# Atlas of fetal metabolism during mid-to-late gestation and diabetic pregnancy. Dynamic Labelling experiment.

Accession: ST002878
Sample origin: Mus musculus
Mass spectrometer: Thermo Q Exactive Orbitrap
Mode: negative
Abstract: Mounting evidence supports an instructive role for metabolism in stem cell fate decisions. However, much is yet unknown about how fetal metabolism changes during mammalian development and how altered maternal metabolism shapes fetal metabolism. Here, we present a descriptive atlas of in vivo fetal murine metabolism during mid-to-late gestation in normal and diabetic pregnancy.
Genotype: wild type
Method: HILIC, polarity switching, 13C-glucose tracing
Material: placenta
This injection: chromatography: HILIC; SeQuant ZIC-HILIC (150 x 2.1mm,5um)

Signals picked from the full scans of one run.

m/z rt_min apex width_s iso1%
138.969 4.78 2.5e4 12 -
279.098 4.78 2.5e4 25 -
156.065 4.78 2.4e4 34 -
265.056 4.78 2.4e4 19 -
236.104 4.78 2.4e4 67 -
162.076 4.78 2.3e4 19 -
283.133 4.78 2.3e4 22 -
241.038 4.78 2.2e4 12 -
172.096 4.78 2.2e4 18 -
199.096 4.78 2.2e4 90 -
414.169 4.78 2.0e4 12 -
785.446 4.78 1.9e4 15 -
227.091 4.78 1.9e4 104 -
188.092 4.78 1.9e4 50 -
212.058 4.78 1.8e4 12 -
233.077 4.78 1.7e4 12 -
269.248 4.78 1.7e4 140 -
240.142 4.78 1.6e4 139 -
143.045 4.78 1.6e4 19 -
228.098 4.78 1.6e4 18 -
169.089 4.78 1.5e4 16 -
255.132 4.78 1.4e4 19 -
96.959 4.78 1.4e4 52 -
136.990 4.78 1.3e4 35 -
127.075 4.83 1.7e5 22 -
160.060 4.83 1.3e5 25 -
118.049 4.83 1.3e5 25 -
763.465 4.83 1.3e5 19 37
880.543 4.83 1.2e5 19 42
293.175 4.83 1.1e5 129 21
81.044 4.83 1.1e5 19 -
434.210 4.83 1.0e5 22 20
198.991 4.83 9.6e4 22 -
116.075 4.83 9.3e4 19 -
181.035 4.83 8.3e4 15 -
168.040 4.83 8.1e4 16 -
71.012 4.83 7.8e4 47 -
317.132 4.83 7.7e4 22 -
86.023 4.83 7.3e4 31 -
613.289 4.83 7.3e4 22 22
125.034 4.83 7.0e4 19 -
187.096 4.83 7.0e4 37 -
847.447 4.83 6.4e4 22 47
551.289 4.83 5.3e4 22 -
156.062 4.83 5.1e4 22 -
157.097 4.83 4.9e4 25 -
252.022 4.83 4.6e4 16 -
262.054 4.83 4.5e4 19 -
201.087 4.83 4.2e4 22 -
443.123 4.83 3.9e4 28 -
496.210 4.83 3.9e4 19 -
154.061 4.83 3.8e4 28 -
184.108 4.83 3.5e4 25 -
116.076 4.83 3.5e4 19 -
160.948 4.83 3.3e4 34 -
127.050 4.83 3.2e4 76 -
170.081 4.83 3.1e4 31 -
152.034 4.83 3.1e4 155 -
127.013 4.83 3.0e4 15 -
211.108 4.83 2.7e4 28 -
187.060 4.83 2.7e4 70 -
168.057 4.83 2.7e4 146 -
200.053 4.83 2.4e4 19 -
195.050 4.83 2.2e4 31 -
211.027 4.83 2.0e4 12 -
174.076 4.83 1.9e4 19 -
116.077 4.83 1.9e4 19 -
77.968 4.83 1.8e4 120 -
301.158 4.83 1.8e4 15 -
244.118 4.83 1.7e4 15 -
96.983 4.83 1.6e4 110 -
374.243 4.83 1.6e4 136 -
262.144 4.83 1.5e4 67 -
155.081 4.83 1.5e4 29 -
111.044 4.83 1.5e4 136 -
125.096 4.83 1.5e4 136 -
295.124 4.83 1.2e4 22 -
433.192 4.88 1.1e5 31 17
357.124 4.88 9.2e4 28 15
103.039 4.88 7.9e4 28 -
284.036 4.88 5.9e4 28 -
401.114 4.88 5.8e4 28 -
246.109 4.88 5.7e4 25 -
222.035 4.88 5.7e4 28 -
245.113 4.88 5.6e4 28 -
518.192 4.88 4.4e4 25 -
290.087 4.88 3.9e4 22 -
166.060 4.88 3.6e4 135 -
635.271 4.88 3.4e4 25 -
161.055 4.88 3.2e4 18 -
319.150 4.88 3.2e4 16 -
211.082 4.88 3.0e4 22 -
151.030 4.88 2.8e4 16 -
199.060 4.88 2.7e4 113 -
752.350 4.88 2.6e4 22 -
312.090 4.88 2.5e4 28 -
265.077 4.88 2.4e4 25 -
869.429 4.88 2.2e4 16 -
132.065 4.88 2.0e4 13 -
178.992 4.88 2.0e4 28 -
